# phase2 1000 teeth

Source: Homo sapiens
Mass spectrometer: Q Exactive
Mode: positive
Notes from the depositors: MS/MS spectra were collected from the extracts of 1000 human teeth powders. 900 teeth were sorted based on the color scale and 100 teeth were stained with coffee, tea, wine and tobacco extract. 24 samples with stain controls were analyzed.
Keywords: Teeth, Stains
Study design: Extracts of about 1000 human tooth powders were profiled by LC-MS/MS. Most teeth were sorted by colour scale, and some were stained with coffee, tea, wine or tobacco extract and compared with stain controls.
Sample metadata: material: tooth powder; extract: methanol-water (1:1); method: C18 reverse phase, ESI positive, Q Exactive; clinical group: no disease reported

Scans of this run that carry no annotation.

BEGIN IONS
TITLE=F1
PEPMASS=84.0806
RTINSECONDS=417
84.081 100
84.044 51
84.064 26
84.056 25
END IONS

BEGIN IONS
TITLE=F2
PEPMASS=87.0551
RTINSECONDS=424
87.055 100
78.998 2
END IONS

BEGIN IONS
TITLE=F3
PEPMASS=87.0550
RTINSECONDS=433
87.055 100
87.063 22
87.092 22
87.100 4
END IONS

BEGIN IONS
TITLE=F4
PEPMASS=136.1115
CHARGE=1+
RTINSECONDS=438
91.054 100
136.112 29
END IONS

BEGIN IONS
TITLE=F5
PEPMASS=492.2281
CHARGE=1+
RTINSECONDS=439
492.229 100
449.174 16
363.198 16
362.195 10
419.260 8
475.323 7
306.132 5
307.134 4
406.117 3
418.257 3
477.205 2
305.129 2
361.192 2
251.073 1
250.070 1
END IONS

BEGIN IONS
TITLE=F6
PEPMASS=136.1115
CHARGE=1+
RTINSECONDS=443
91.054 100
136.112 25
END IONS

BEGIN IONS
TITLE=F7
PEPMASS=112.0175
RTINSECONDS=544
89.002 100
98.007 61
88.004 8
END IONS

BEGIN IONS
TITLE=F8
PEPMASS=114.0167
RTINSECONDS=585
91.001 100
81.996 27
END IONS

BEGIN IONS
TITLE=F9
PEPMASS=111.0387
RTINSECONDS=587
88.004 100
97.009 47
87.004 7
END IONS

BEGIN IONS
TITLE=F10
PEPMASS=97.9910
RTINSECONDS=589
87.004 100
90.947 27
77.999 11
96.009 7
86.006 6
END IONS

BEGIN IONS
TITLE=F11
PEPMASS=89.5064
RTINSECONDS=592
87.004 100
77.999 10
END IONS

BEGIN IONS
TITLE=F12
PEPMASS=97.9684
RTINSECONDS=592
87.004 100
90.947 31
86.006 12
77.999 10
96.009 8
END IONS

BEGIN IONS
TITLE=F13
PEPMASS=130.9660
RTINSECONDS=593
87.004 100
113.963 70
77.999 16
88.004 7
96.009 5
END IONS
